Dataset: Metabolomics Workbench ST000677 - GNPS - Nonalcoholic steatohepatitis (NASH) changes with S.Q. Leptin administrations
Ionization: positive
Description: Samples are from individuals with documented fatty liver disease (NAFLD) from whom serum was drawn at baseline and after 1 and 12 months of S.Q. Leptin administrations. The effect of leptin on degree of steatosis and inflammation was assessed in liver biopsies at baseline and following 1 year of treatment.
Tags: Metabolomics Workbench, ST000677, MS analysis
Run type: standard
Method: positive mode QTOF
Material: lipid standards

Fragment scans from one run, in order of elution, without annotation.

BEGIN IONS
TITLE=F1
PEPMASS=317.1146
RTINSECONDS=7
59.0614 26
98.9738 89
128.9505 36
214.9517 51
256.9601 999
274.9690 59
282.2412 33
298.9488 58
299.1671 25
300.2507 36
END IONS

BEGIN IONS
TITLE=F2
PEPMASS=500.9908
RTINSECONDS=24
104.9916 110
172.9789 57
186.9944 419
254.9814 337
268.9964 833
336.9835 49
351.0029 102
418.9910 360
433.0005 196
500.9913 999
END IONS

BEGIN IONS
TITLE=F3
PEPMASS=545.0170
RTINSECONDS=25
135.0021 385
186.9947 97
217.0046 60
217.0813 92
268.9972 155
299.0069 977
351.0331 50
381.0829 103
463.0127 360
545.0182 999
END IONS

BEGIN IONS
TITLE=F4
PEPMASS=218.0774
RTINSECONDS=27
98.9755 496
104.9924 999
136.0736 388
139.9995 125
158.0127 144
158.9956 102
159.0322 103
183.1014 88
200.0210 67
218.0776 273
END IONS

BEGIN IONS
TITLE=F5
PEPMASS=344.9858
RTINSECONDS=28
104.9920 215
128.9516 23
180.9565 19
180.9789 36
181.0147 41
262.9811 967
328.0820 265
344.9844 999
END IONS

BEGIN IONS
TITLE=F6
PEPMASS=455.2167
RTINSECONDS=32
69.0462 370
105.0698 39
350.8871 22
387.1875 93
392.9229 56
395.0002 26
410.9379 24
414.2737 24
437.1784 45
455.2191 999
END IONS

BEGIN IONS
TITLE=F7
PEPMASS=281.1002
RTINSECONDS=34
119.0492 49
121.0299 54
135.0788 46
149.0234 615
150.0258 908
151.0278 999
205.0858 44
206.0888 101
207.0901 194
281.0961 104
END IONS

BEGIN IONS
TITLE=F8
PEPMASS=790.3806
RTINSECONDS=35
105.0701 49
121.0645 26
267.1224 72
369.1675 22
387.1809 999
404.2067 659
790.3771 303
END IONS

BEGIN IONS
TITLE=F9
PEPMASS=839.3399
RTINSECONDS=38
425.1354 297
453.1659 999
839.3395 225
END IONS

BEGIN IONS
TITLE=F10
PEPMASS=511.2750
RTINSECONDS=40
97.0749 484
125.1091 53
177.1099 21
409.1516 24
428.8717 16
432.8986 83
450.9378 51
511.2765 999
END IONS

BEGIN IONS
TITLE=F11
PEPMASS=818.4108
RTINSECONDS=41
105.0765 34
119.0837 95
267.1224 30
281.1088 37
281.1404 54
387.1797 261
404.2036 157
415.2093 999
432.2355 537
818.4087 419
END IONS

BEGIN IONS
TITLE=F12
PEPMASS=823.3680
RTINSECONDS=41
409.1623 245
437.1920 999
823.3676 395
END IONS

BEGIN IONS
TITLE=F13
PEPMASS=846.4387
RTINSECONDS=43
119.0854 85
281.1395 48
295.1153 26
415.2117 999
432.2386 523
846.4418 363
END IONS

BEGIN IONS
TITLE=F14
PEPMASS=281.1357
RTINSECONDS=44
121.0276 39
122.0319 35
123.0353 38
135.0799 59
149.0234 538
150.0262 877
151.0283 999
205.0865 38
206.0892 104
207.0912 232
END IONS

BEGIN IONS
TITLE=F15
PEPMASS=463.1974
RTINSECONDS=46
59.0624 244
119.0849 21
340.8699 32
380.9512 27
381.2646 31
400.8644 20
402.9611 20
418.9096 22
446.1115 42
463.1980 999
END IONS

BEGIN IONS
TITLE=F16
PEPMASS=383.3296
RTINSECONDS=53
81.0708 12
157.0991 13
301.1402 597
322.9921 17
339.0026 12
365.3215 14
383.3300 999
END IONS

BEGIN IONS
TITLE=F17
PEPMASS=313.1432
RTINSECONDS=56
65.0393 30
91.0549 839
93.0317 49
149.0229 999
205.0856 377
212.0527 40
239.0799 102
271.9398 68
296.2139 24
313.1448 625
END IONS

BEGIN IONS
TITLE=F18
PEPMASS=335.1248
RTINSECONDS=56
59.0649 36
214.9590 27
216.9495 21
256.9655 114
272.8995 15
274.9809 15
277.1301 23
284.0417 16
284.0572 24
335.1285 999
END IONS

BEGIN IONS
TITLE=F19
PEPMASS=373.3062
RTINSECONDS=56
59.0623 372
88.1166 51
102.1293 27
245.2154 169
263.2325 44
271.9333 133
291.1829 46
310.9145 95
356.1173 609
373.3095 999
END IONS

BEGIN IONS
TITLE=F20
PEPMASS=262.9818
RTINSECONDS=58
82.9986 72
101.0081 101
104.9922 385
143.0201 87
143.0547 158
180.9754 65
203.0770 135
203.1100 106
204.9340 96
262.9809 999
END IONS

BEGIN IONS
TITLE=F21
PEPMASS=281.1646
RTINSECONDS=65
98.9736 24
121.0311 32
122.0320 65
149.0242 589
150.0264 812
151.0280 999
205.0896 26
206.0896 111
207.0904 230
281.1631 322
END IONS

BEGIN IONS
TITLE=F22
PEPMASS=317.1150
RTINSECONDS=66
98.9737 74
214.9492 43
256.9620 775
258.2518 47
264.2296 58
282.2534 50
298.9531 71
299.2005 102
300.2564 51
317.1126 999
END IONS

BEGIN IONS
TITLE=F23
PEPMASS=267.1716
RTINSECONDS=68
62.9320 21
80.9740 67
98.9844 999
149.0187 22
155.0454 291
162.9359 26
164.9529 617
192.9594 75
211.1076 325
267.1718 677
END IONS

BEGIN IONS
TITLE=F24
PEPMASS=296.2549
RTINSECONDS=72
121.0281 29
149.0228 999
205.0856 176
279.1589 231
296.2560 172
END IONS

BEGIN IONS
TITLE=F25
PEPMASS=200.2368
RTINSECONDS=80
54.9894 53
56.9683 27
71.9534 28
98.9751 999
140.0009 184
158.9971 86
159.0336 136
200.2365 702
END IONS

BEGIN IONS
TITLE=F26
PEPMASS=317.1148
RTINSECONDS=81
88.1127 37
98.9767 59
210.9927 39
214.9494 107
256.2598 42
256.9658 459
274.9747 66
282.2473 50
298.9069 34
317.1157 999
END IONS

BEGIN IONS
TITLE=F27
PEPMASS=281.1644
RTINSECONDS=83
121.0272 27
122.0317 24
123.0344 29
149.0226 550
150.0262 772
151.0278 999
205.0851 47
206.0876 77
207.0916 200
281.1644 318
END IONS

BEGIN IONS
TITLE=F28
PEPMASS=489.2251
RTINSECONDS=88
105.0708 250
119.0489 81
249.1030 37
249.1198 35
301.1376 52
369.1822 46
385.0184 35
426.9290 56
429.0705 43
489.2267 999
END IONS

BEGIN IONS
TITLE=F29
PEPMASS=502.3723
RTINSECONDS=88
89.0622 24
121.0654 31
133.0835 34
165.0894 26
209.1220 24
247.2062 41
291.2281 76
359.2076 193
485.3482 475
502.3734 999
END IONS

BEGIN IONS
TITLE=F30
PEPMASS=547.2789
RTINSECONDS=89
59.0622 121
119.0838 14
177.1135 12
291.2310 16
292.2365 21
403.2416 12
404.2320 18
530.2574 11
530.3799 110
547.2794 999
END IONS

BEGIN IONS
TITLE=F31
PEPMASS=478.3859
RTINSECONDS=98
88.1123 727
167.9921 46
200.2379 120
281.0519 39
371.1017 28
443.2716 41
443.3304 36
460.2288 40
461.2710 18
478.3885 999
END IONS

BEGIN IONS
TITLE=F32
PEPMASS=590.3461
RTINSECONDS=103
88.1128 230
177.1135 8
291.2325 20
427.3078 23
447.2533 10
493.4205 11
510.4349 20
530.1667 24
573.3961 78
590.3461 999
END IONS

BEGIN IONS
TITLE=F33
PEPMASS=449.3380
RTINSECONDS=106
59.0621 416
88.1108 14
171.1486 30
367.2404 37
389.0444 13
449.3364 999
END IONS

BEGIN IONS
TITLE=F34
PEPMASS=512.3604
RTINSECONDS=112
125.0001 12
184.0724 287
185.0753 135
186.0779 104
327.2921 13
494.3499 33
510.7342 8
512.3583 999
END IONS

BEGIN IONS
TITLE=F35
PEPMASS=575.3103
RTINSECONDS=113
59.0623 77
149.0234 75
150.0253 27
205.0858 51
206.0887 42
279.1600 139
280.1623 127
411.1696 8
573.4617 9
575.3124 999
END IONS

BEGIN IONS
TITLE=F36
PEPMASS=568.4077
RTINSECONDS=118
104.1076 21
184.0727 120
492.3413 72
510.3551 999
568.4081 149
END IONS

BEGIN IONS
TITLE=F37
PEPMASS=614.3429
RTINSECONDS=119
104.1070 39
327.2917 21
451.2195 211
473.2635 375
532.3368 999
554.3163 119
614.3369 867
END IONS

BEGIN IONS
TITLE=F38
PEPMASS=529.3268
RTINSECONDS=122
104.1073 77
162.9445 17
240.1026 17
327.2879 34
445.1934 22
489.2351 17
492.2763 11
492.3447 131
499.7924 53
529.3273 999
END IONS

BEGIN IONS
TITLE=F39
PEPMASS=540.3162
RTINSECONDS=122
104.1066 208
162.9447 9
203.0122 93
262.0847 33
262.1030 11
433.1817 29
445.1962 58
473.2809 194
532.3345 312
540.3176 999
END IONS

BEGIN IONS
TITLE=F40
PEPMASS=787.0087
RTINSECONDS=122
473.2646 192
532.3378 999
533.3437 41
787.0065 317
END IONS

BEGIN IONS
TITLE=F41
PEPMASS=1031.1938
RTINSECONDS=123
104.1088 9
473.2648 13
510.3615 86
511.3596 29
532.3427 54
533.3404 23
1019.7090 246
1020.7049 260
1027.9398 13
1031.1917 999
END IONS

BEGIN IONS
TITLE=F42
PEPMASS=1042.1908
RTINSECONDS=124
473.2611 231
474.2627 45
532.3358 999
533.3379 383
1042.1842 794
END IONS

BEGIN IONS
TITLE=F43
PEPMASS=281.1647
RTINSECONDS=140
121.0280 35
123.0310 23
149.0230 484
150.0259 703
151.0282 999
205.0843 53
206.0886 67
207.0917 178
281.1665 286
END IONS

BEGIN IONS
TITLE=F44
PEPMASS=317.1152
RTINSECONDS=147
59.0631 21
98.9777 29
128.9548 34
196.9486 25
256.9659 420
282.2513 42
298.9864 33
299.1760 45
300.1375 23
317.1138 999
END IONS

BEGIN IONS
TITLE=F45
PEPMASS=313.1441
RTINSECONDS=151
91.0551 634
121.0261 25
149.0226 999
205.0851 336
239.0733 126
253.0542 32
281.2425 26
294.9105 26
295.2099 35
END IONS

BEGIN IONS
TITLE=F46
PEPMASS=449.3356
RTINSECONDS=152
59.0634 412
170.1246 49
322.9123 17
388.9951 73
449.3399 999
END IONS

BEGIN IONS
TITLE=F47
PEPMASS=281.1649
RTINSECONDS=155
121.0280 30
122.0314 29
123.0332 30
149.0225 525
150.0258 740
151.0275 999
205.0853 32
206.0883 77
207.0913 180
281.1644 274
END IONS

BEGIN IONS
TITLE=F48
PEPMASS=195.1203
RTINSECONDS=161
89.0577 81
98.9752 66
98.9910 95
133.0802 44
158.9971 204
159.0309 216
177.1134 177
178.1518 51
195.1235 999
END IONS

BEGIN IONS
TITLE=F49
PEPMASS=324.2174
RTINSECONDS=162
88.1068 39
131.0705 12
149.0220 458
205.0840 165
279.0907 60
279.1593 463
289.1860 44
307.2297 63
324.2161 999
END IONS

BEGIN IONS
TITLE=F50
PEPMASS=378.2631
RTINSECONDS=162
55.0563 55
83.0828 82
100.1129 999
255.2269 72
256.9633 96
257.9678 120
258.9405 72
343.1774 55
361.2849 85
378.2662 987
END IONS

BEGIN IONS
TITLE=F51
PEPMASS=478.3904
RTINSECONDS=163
88.1129 999
167.9912 48
223.0698 112
478.3931 759
END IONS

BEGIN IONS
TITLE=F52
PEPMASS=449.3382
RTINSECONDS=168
59.0625 433
171.1482 26
301.1413 27
366.9902 14
386.9656 13
389.0108 17
389.0328 11
389.2695 11
391.1889 13
449.3355 999
END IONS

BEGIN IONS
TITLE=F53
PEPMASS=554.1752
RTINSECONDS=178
207.0322 71
223.0623 223
266.9987 144
281.0507 183
297.0832 49
355.0701 597
371.0997 999
519.1372 59
537.1498 108
554.1747 307
END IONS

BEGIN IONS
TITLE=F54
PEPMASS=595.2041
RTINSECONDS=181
59.0622 188
256.9651 9
317.1149 101
470.8620 6
472.8311 14
532.8503 6
534.8957 11
535.1138 9
535.1986 6
595.2020 999
END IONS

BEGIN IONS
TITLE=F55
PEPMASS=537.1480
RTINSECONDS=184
223.0636 210
266.9964 160
281.0506 541
282.0468 257
355.0707 849
371.1009 999
474.8118 93
474.8938 148
504.1066 124
520.1382 136
END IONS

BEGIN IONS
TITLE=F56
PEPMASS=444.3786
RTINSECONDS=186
59.0621 322
185.1140 35
301.1398 13
310.2092 67
311.3005 29
315.2548 36
324.2344 13
384.2638 14
427.3766 47
444.3816 999
END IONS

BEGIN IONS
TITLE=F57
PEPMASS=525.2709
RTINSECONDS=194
213.0025 44
391.2133 163
465.2471 999
525.2725 398
END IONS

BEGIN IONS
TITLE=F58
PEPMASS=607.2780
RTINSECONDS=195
262.9804 144
301.1471 48
329.1605 45
329.2440 41
457.2206 57
465.2485 164
473.2045 72
473.2267 62
547.2537 999
607.2717 227
END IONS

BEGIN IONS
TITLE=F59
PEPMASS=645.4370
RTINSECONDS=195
301.1406 999
367.2813 124
645.4343 225
END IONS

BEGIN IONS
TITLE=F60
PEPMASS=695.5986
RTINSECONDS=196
350.3061 22
351.3080 999
580.5369 519
695.6000 381
END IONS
